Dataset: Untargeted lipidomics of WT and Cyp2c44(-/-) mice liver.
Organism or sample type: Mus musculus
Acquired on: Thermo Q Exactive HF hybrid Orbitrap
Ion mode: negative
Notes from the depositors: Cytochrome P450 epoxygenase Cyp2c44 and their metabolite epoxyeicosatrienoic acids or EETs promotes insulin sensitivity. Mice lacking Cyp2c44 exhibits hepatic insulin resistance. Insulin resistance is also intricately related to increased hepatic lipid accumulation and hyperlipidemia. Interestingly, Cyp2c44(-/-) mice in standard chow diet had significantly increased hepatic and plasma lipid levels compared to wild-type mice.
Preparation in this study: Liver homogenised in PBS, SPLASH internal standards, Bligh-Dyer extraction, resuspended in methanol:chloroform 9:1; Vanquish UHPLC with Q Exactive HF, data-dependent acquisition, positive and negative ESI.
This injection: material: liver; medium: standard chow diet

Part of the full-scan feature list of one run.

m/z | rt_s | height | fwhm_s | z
1594.1981 | 536 | 3.4e5 | 5 | -
739.5513 | 536 | 3.1e5 | 6 | -
208.4036 | 536 | 3.0e5 | 4 | -
1544.1626 | 536 | 2.5e5 | 9 | -
747.6877 | 536 | 1.7e5 | 18 | 1
786.6035 | 536 | 1.6e5 | 5 | -
1451.1312 | 537 | 1.2e6 | 4 | 1
674.5137 | 537 | 9.4e5 | 4 | -
1425.1154 | 537 | 7.5e5 | 4 | 1
865.5797 | 537 | 4.9e5 | 4 | -
838.6019 | 537 | 3.4e5 | 5 | -
1477.1446 | 537 | 3.2e5 | 6 | 1
653.4919 | 537 | 3.0e5 | 4 | -
814.5937 | 537 | 2.7e5 | 7 | -
810.5317 | 537 | 2.3e5 | 20 | -
1046.7248 | 537 | 1.7e5 | 4 | -
866.5886 | 538 | 5.2e5 | 6 | 1
214.6568 | 538 | 2.3e5 | 6 | -
649.6491 | 538 | 2.3e5 | 16 | 1
509.4943 | 538 | 2.2e5 | 10 | -
861.6730 | 538 | 1.7e5 | 7 | -
214.9077 | 538 | 1.2e5 | 4 | -
892.6446 | 539 | 1.3e6 | 5 | 1
691.6607 | 539 | 5.5e5 | 12 | 1
769.6219 | 539 | 3.9e5 | 9 | -
1558.1736 | 539 | 3.8e5 | 8 | 1
1579.2193 | 539 | 3.7e5 | 5 | 1
1161.7357 | 539 | 2.9e5 | 6 | 1
207.4122 | 539 | 2.5e5 | 6 | -
897.6370 | 539 | 2.5e5 | 7 | -
693.5323 | 539 | 2.4e5 | 5 | -
1532.1566 | 539 | 2.0e5 | 6 | -
1585.1958 | 539 | 2.0e5 | 8 | -
799.5978 | 539 | 2.0e5 | 9 | -
451.4528 | 539 | 1.7e5 | 6 | -
787.7180 | 539 | 1.3e5 | 13 | -
207.4184 | 539 | 1.3e5 | 5 | -
1072.7386 | 540 | 1.0e6 | 5 | 1
1555.2197 | 540 | 6.9e5 | 5 | -
731.6940 | 540 | 6.0e5 | 8 | 1
